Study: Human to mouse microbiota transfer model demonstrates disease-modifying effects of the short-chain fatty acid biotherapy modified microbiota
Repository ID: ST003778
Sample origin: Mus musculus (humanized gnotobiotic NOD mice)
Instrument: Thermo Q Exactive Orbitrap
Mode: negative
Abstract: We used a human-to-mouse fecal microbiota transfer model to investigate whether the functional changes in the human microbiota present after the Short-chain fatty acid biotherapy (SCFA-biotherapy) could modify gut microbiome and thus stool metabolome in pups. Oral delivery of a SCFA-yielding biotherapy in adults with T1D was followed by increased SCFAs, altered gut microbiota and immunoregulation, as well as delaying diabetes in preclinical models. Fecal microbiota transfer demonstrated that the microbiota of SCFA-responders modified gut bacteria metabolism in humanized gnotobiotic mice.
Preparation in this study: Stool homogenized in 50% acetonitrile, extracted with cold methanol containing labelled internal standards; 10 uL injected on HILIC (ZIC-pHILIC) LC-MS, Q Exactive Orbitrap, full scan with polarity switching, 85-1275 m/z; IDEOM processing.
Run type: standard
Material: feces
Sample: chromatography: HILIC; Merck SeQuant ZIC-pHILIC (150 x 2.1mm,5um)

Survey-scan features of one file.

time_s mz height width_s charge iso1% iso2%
305 157.0868 5.0e5 7 1 9 -
305 185.0815 2.6e5 8 - - -
305 96.9696 2.6e5 138 - - -
305 137.0243 2.4e5 25 - - -
305 171.0662 1.6e5 7 - - -
306 295.0972 1.1e6 5 1 19 -
306 298.1895 5.1e5 5 2 37 -
306 143.0712 4.8e5 5 - - -
306 597.3855 2.9e5 5 1 29 -
306 169.0333 2.7e5 28 1 15 -
306 164.0352 2.2e5 14 - - -
306 135.0449 1.6e5 7 - - -
307 193.1079 1.8e5 13 - - -
308 90.9712 1.6e5 199 - - -
311 120.9010 3.5e5 21 - - -
311 151.0398 1.8e5 22 - - -
312 116.9069 1.1e6 21 - - -
312 118.9040 1.0e6 21 - - -
312 160.8968 4.2e5 22 - - -
312 162.8938 4.0e5 21 - - -
312 222.8972 2.4e5 21 - - -
312 224.8941 2.1e5 20 - - -
319 168.0300 3.3e6 30 - - -
320 180.0334 2.0e5 24 - - -
323 106.0409 5.3e5 4 - - -
324 167.0624 1.6e5 5 - - -
325 167.0108 2.8e5 5 1 17 -
325 167.0541 1.8e5 18 1 18 -
326 123.0450 4.3e6 21 1 7 -
326 245.0816 8.9e5 25 - - -
326 167.0496 3.8e5 18 - - -
327 202.0508 5.0e5 23 - - -
327 285.0401 1.6e6 30 - - -
328 167.0347 3.7e7 24 1 9 1
330 167.0115 2.6e5 15 - - -
331 167.0200 2.8e5 24 1 11 -
333 286.0435 3.0e5 28 1 15 -
335 167.0230 3.3e5 24 - - -
339 92.0215 4.4e5 15 - - -
340 180.0662 1.9e5 22 - - -
342 93.0187 4.7e5 19 - - -
343 181.9915 3.7e5 26 1 9 -
344 91.0219 1.1e7 22 1 3 -
345 92.0215 6.6e5 12 - - -
348 194.0819 2.0e5 28 1 19 -
353 101.0606 1.1e7 24 1 6 -
356 106.0409 5.7e5 5 - - -
356 154.0144 3.3e5 28 1 9 -
358 109.0293 1.1e6 23 1 7 -
363 113.0355 2.1e7 26 - - -
363 98.9489 4.0e5 28 - - -
363 114.0328 1.8e5 23 - - -
366 114.0388 9.4e5 27 1 16 -
366 113.0419 1.6e5 13 - - -
367 162.0783 1.2e7 42 1 8 -
370 163.0753 2.1e5 41 1 13 -
373 113.0232 1.7e5 14 - - -
376 132.0565 1.6e5 6 - - -
378 106.0409 9.1e5 7 1 6 -
378 109.0406 1.8e5 8 - - -
395 101.0606 1.2e7 7 1 6 -
397 110.9578 1.7e5 7 - - -
398 240.0004 1.7e5 6 - - -
399 451.3282 2.4e6 102 - - -
399 165.0554 1.6e6 8 - - -
399 225.1606 1.3e6 173 - - -
399 513.3286 1.1e6 195 - - -
399 739.4967 8.3e5 123 - - -
399 677.4956 7.7e5 109 1 46 -
399 183.0660 6.9e5 8 1 12 -
399 150.0320 2.5e5 8 - - -
399 121.0453 1.8e5 3 - - -
400 218.0680 2.4e5 6 - - -
400 741.4985 2.0e5 67 1 23 -
401 121.0293 5.6e7 7 1 8 -
402 116.9343 2.0e5 86 - - -
402 226.1642 1.8e5 92 - - -
403 99.0450 7.3e6 10 1 6 -
403 137.0242 1.2e6 14 1 7 -
403 452.3315 6.5e5 114 - - -
403 129.0556 2.6e5 13 - - -
404 129.0192 5.4e5 10 1 6 -
405 133.0868 1.7e6 9 1 7 -
406 96.9696 2.5e5 52 - - -
410 121.0405 3.5e6 11 1 7 -
416 145.0505 2.1e5 19 - - -
426 131.0348 1.9e5 20 - - -
426 99.0087 1.7e5 11 - - -
435 129.0556 2.3e5 21 - - -
437 87.0449 4.3e5 7 - - -
448 87.0450 1.4e6 11 1 6 -
448 150.0138 2.0e5 25 2 21 -
449 301.0709 2.3e5 29 - - -
450 364.0306 1.9e6 37 - - -
450 301.0923 1.6e5 11 - - -
451 125.8997 4.2e5 474 - - -
452 116.9284 3.2e5 4 - - -
452 172.9578 2.4e5 4 - - -
453 87.0450 1.3e6 8 - - -
454 301.0349 3.2e7 34 1 17 3
454 337.0120 1.7e5 31 1 19 -
455 299.0195 3.8e6 34 1 18 -
455 603.0771 2.7e5 24 - - -
456 365.0337 3.3e5 36 1 22 -
457 96.9696 2.4e5 20 - - -
457 137.0355 2.2e5 18 - - -
457 178.0507 1.6e5 14 - - -
460 300.9776 2.0e5 5 - - -
462 220.0837 1.8e5 18 - - -
463 208.0284 2.0e5 14 - - -
466 168.9992 5.0e5 13 - - -
472 111.0086 3.1e6 13 1 6 1
474 90.9712 2.3e5 66 - - -
475 347.8855 2.1e5 88 - - -
482 90.9712 2.9e5 8 - - -
489 123.9019 6.7e5 488 - - -
489 96.9696 2.9e5 43 - - -
490 162.0229 1.5e6 14 1 6 -
490 169.0141 3.2e5 19 - - -
492 165.0416 2.0e6 15 1 6 -
493 487.3052 7.5e5 84 - - -
494 115.0399 4.7e5 15 - - -
494 90.9712 2.7e5 12 - - -
494 138.0318 2.0e5 14 - - -
495 197.0453 3.8e7 14 1 10 1
495 125.0355 7.7e6 15 1 6 1
495 257.0778 2.3e6 15 - - -
495 279.0596 5.3e5 14 - - -
495 385.0238 4.1e5 15 1 13 -
495 319.0521 3.9e5 15 - - -
495 153.0556 2.8e5 12 1 8 -
496 320.0733 1.2e6 15 - - -
496 341.0600 3.0e5 14 1 15 -
496 489.3027 2.8e5 55 1 26 -
496 341.0390 2.3e5 15 - - -
496 490.9882 2.2e5 15 - - -
496 535.2888 2.0e5 56 - - -
497 293.0546 2.6e5 14 1 13 33
497 197.0605 1.7e5 16 - - -
498 488.3083 2.1e5 65 - - -
499 258.0814 2.3e5 16 - - -
501 106.0409 2.2e5 6 - - -
507 179.0461 6.7e6 15 - - -
507 135.0563 2.8e5 15 1 8 -
507 96.9696 2.6e5 4 - - -
507 306.9922 1.7e5 13 - - -
510 180.0495 6.0e5 14 1 9 -
510 201.0280 2.3e5 13 - - -
512 90.9712 2.8e5 15 - - -
513 106.0409 1.8e5 4 - - -
515 130.0589 2.5e5 16 - - -
515 130.0667 2.0e5 11 - - -
515 130.0642 1.9e5 10 - - -
516 214.0331 2.8e5 14 - - -
517 130.0508 3.6e7 15 1 6 1
517 152.0327 5.6e5 14 - - -
517 192.0253 4.1e5 12 - - -
517 363.9612 3.1e5 15 - - -
517 170.0433 3.1e5 15 - - -
518 257.9970 3.8e5 14 1 8 -
518 297.9895 3.1e5 14 1 10 -
518 215.0282 2.0e5 15 - - -
518 403.9537 1.8e5 15 - - -
519 132.0123 9.3e5 14 1 5 6
519 130.0610 3.2e5 13 - - -
519 90.9712 3.2e5 8 - - -
519 283.0911 2.1e5 10 1 12 -
519 469.9251 2.1e5 17 - - -
520 130.0332 2.0e5 9 - - -
523 514.3243 2.8e6 92 1 27 6
523 106.0409 1.6e5 6 - - -
527 90.9712 3.0e5 14 - - -
528 243.0806 9.5e6 14 1 11 4
528 265.0626 9.2e5 15 1 11 5
528 371.0268 3.0e5 16 1 15 6
528 476.9911 1.8e5 14 1 20 -
529 305.0554 2.1e5 15 1 13 -
529 411.0190 1.6e5 16 - - -
538 90.9712 3.1e5 4 - - -
545 189.0039 2.2e5 12 - - -
548 151.0526 4.2e5 13 - - -
549 107.0501 1.1e6 12 1 9 -
550 151.0399 5.2e7 14 1 9 1
550 106.0410 2.1e5 4 - - -
551 416.8414 3.1e5 146 - - -
552 371.2184 1.2e6 108 1 21 -
552 151.0191 3.9e5 8 1 10 -
552 151.0500 3.2e5 10 - - -
552 151.0564 2.3e5 13 - - -
553 292.0591 8.9e5 25 - - -
553 190.0369 6.0e5 25 - - -
553 90.9712 4.2e5 11 - - -
555 110.9756 1.8e5 14 - - -
559 185.1056 3.1e5 128 - - -
561 90.9712 4.0e5 11 - - -
564 183.0298 4.5e5 20 - - -
573 110.9579 3.9e5 13 - - -
579 164.0352 1.7e5 78 - - -
586 194.0819 3.9e5 83 - - -
595 96.9697 2.9e5 91 - - -
597 90.9712 4.2e5 36 - - -
597 89.0243 2.0e5 6 - - -
600 256.0202 3.0e5 14 1 10 -
600 361.9843 2.5e5 14 1 16 -
601 216.0276 6.0e5 15 - - -
601 96.9696 3.1e5 4 - - -
601 449.9378 1.6e5 14 - - -
602 194.0457 2.1e7 14 1 10 1
602 321.9919 2.7e5 14 1 13 -
603 150.0559 2.0e5 14 - - -
603 427.9558 1.9e5 14 1 18 -
604 100.0039 2.8e5 14 - - -
604 533.9202 1.7e5 16 1 15 -
605 89.0243 4.6e5 11 1 4 -
605 361.4299 1.6e5 17 - - -
613 141.0193 1.2e6 13 1 7 -
614 431.1238 2.6e5 15 1 20 6
624 192.0526 9.0e5 19 1 7 -
626 89.0243 2.4e5 8 - - -
627 91.0400 9.5e5 14 1 4 -
631 89.0243 1.8e5 9 - - -
632 128.0353 9.9e5 14 - - -
637 237.0914 2.4e5 14 - - -
650 134.8652 3.3e5 12 - - -
650 132.8678 3.2e5 140 - - -
650 172.9578 2.4e5 137 - - -
650 332.0743 1.9e5 14 1 16 -
650 109.0406 1.6e5 7 - - -
661 146.0458 3.4e6 19 1 5 -
661 130.0873 1.1e6 14 1 7 -
663 166.0542 1.9e6 539 1 7 6
665 389.0957 2.5e5 14 1 18 8
672 192.9915 1.8e5 16 - - -
674 195.9881 1.2e6 15 1 6 18
674 137.0355 6.3e5 14 1 9 -
674 193.9888 5.9e5 15 - - -
674 191.9908 2.3e5 15 - - -
675 94.9404 2.7e5 15 - - -
679 187.0975 2.5e5 13 1 9 -
682 148.0437 2.1e5 14 - - -
684 171.0662 2.0e5 15 - - -
689 154.0509 7.0e5 13 1 8 -
690 136.0403 1.3e6 13 1 7 -
692 146.9658 2.7e6 16 - - -
694 145.9706 1.8e5 23 - - -
695 101.9807 2.8e5 23 - - -
696 236.0788 4.4e5 16 1 9 -
703 113.0356 2.0e5 19 - - -
703 157.0253 6.2e5 13 1 5 -
712 214.0217 2.4e5 15 - - -
712 98.9667 2.2e5 101 - - -
713 151.0260 1.0e7 15 1 6 1
713 173.0079 3.4e5 14 - - -
713 152.0231 1.6e5 16 - - -
715 210.0770 2.7e5 17 1 13 -
722 149.0454 2.1e5 27 - - -
729 180.0526 9.8e5 16 1 7 -
747 140.9781 7.5e5 322 - - -
750 112.9883 2.4e5 26 - - -
750 99.0087 1.6e5 17 - - -
751 171.0298 2.7e6 13 1 7 -
751 254.0153 5.1e5 27 - - -
752 226.9963 6.7e5 28 - - -
752 208.9857 3.1e5 28 1 11 -
752 228.9931 2.3e5 28 - - -
752 111.0087 1.7e5 29 - - -
753 142.9985 2.3e5 28 - - -
754 236.0047 2.5e5 29 - - -
755 184.9678 1.7e6 338 - - -
755 194.0682 8.5e5 18 1 8 -
755 238.0945 4.3e5 18 1 9 -
756 173.0090 2.6e5 29 - - -
756 99.0086 1.6e5 12 - - -
758 323.0375 1.8e6 14 1 12 8
758 129.0193 9.0e5 26 - - -
759 191.0196 1.6e6 17 1 8 -
763 226.8010 1.9e5 21 - - -
764 224.8034 2.1e5 46 - - -
768 266.0162 3.0e5 20 - - -
768 930.6882 2.1e5 133 - - -
769 378.8863 1.9e5 206 - - -
770 100.9855 7.3e6 321 - - -
770 126.8946 4.3e5 9 - - -
770 126.8918 2.2e5 6 - - -
771 122.9675 1.5e6 232 - - -
771 166.9572 1.2e6 135 1 3 -
773 144.9754 3.6e6 293 - - -
773 344.8770 6.9e5 156 - - -
773 612.7959 5.8e5 202 - - -
773 311.8915 4.0e5 176 - - -
773 300.9212 3.3e5 20 - - -
773 503.8234 2.6e5 38 - - -
773 546.8227 2.5e5 209 - - -
773 523.8190 2.0e5 34 - - -
774 400.8674 2.2e6 232 - - -
774 440.8599 7.2e5 214 - - -
774 318.9319 7.1e5 22 - - -
774 718.7598 1.9e5 173 - - -
775 215.8375 7.5e5 25 - - -
775 824.7243 4.2e5 171 - - -
775 126.9238 2.1e5 6 - - -
775 470.8366 1.9e5 24 - - -
776 580.2440 3.7e5 24 1 18 -
776 484.8501 3.2e5 236 - - -
776 318.7370 2.9e5 23 - - -
776 353.0728 2.9e5 22 - - -
777 367.8815 6.6e5 104 - - -
777 316.7389 6.2e5 23 - - -
777 417.8554 4.2e5 130 - - -
777 217.8357 3.5e5 25 - - -
777 276.7992 1.6e5 14 - - -
778 126.9049 6.4e7 20 - - -
778 188.9053 8.3e6 19 1 1 -
778 334.8960 1.7e6 312 - - -
778 347.8856 8.9e5 124 - - -
778 397.8592 4.6e5 149 - - -
778 211.8824 2.8e5 17 - - -
779 162.9600 9.8e5 364 - - -
779 500.8154 4.2e5 202 - - -
779 268.9242 2.7e5 293 - - -
779 609.7870 1.7e5 21 - - -
779 408.8546 1.7e5 7 - - -
780 294.9034 1.4e6 306 - - -
780 312.9143 6.0e5 333 - - -
780 126.9127 4.8e5 15 - - -
780 579.2408 1.4e6 24 - - -
780 291.8952 5.9e5 185 - - -
781 126.9147 5.6e5 18 - - -
781 159.0926 5.6e5 78 - - -
781 364.8730 5.0e5 156 1 11 -
781 352.8636 2.0e5 146 - - -
783 506.8316 5.7e5 217 - - -
783 258.9092 2.0e5 146 - - -
784 450.8419 3.2e5 129 - - -
786 556.8061 1.6e5 61 - - -
787 606.7795 2.1e5 196 - - -
797 135.0298 1.2e7 13 1 5 1
798 177.0403 2.7e6 16 1 8 2
798 240.0360 2.2e5 16 - - -
799 213.0170 2.8e5 15 - - -
803 123.9020 5.0e5 409 - - -
804 163.0247 2.3e5 15 - - -
812 224.0055 1.8e5 27 - - -
815 160.0615 1.3e6 13 1 6 -
817 159.0662 3.5e6 13 1 8 2
820 193.0716 2.2e5 14 - - -
824 115.0037 2.5e5 13 - - -
826 281.0270 9.7e5 16 1 10 9
828 105.0015 2.3e5 14 - - -
829 102.9859 3.4e5 14 - - -
830 208.9947 5.4e5 14 1 6 9
838 195.0509 1.2e6 14 1 7 -
838 211.0012 5.7e5 12 1 6 -
845 434.8426 3.3e5 248 - - -
848 181.0717 7.5e5 14 1 8 -
848 414.8464 1.9e5 102 - - -
853 447.8328 1.7e5 101 - - -
856 394.8505 6.5e5 270 - - -
856 238.9130 2.2e5 140 - - -
857 328.8789 6.0e5 368 - - -
859 308.8828 2.4e5 289 - - -
859 361.8651 2.2e5 177 - - -
864 155.0098 4.3e6 14 1 6 1
864 341.8686 2.7e5 174 - - -
872 145.0506 1.7e5 52 - - -
873 98.9668 4.6e5 51 - - -
873 132.8678 2.6e5 103 - - -
873 134.8653 2.6e5 103 - - -
874 96.9697 1.1e6 146 - - -
878 487.3054 8.1e5 284 1 27 36
879 165.0193 3.7e5 50 1 10 -
891 110.9852 2.1e5 22 - - -
892 265.0830 2.6e6 14 1 13 2
898 125.0178 2.0e5 15 - - -
900 174.0407 5.2e6 12 1 7 1
900 130.0509 1.9e5 14 - - -
906 131.0349 2.3e6 12 1 5 1
907 129.0669 4.2e5 14 - - -
909 152.0353 2.5e5 16 1 11 -
909 142.9172 2.9e5 19 - - -
910 140.9193 2.8e5 20 - - -
912 607.0774 3.0e5 15 1 31 -
912 531.2550 2.4e5 17 1 33 103
913 302.5337 2.6e5 14 2 28 -
913 628.0559 1.8e5 15 1 25 -
915 606.0742 1.4e6 15 - - -
916 472.1584 4.6e5 18 - - -
921 194.0128 5.2e5 13 1 6 4
926 467.0909 2.8e5 14 - - -
938 121.0444 2.7e5 11 - - -
940 346.0557 1.3e6 18 1 12 2
942 117.0193 4.0e5 13 1 4 -
958 286.0787 5.2e5 98 - - -
961 183.0298 3.9e5 19 1 9 -
976 244.9056 2.4e5 242 - - -
986 103.0036 1.8e5 19 - - -
988 204.9132 3.3e5 233 - - -
992 515.3278 2.8e5 235 - - -
997 341.1088 5.8e5 35 - - -
997 179.0561 1.7e5 37 - - -
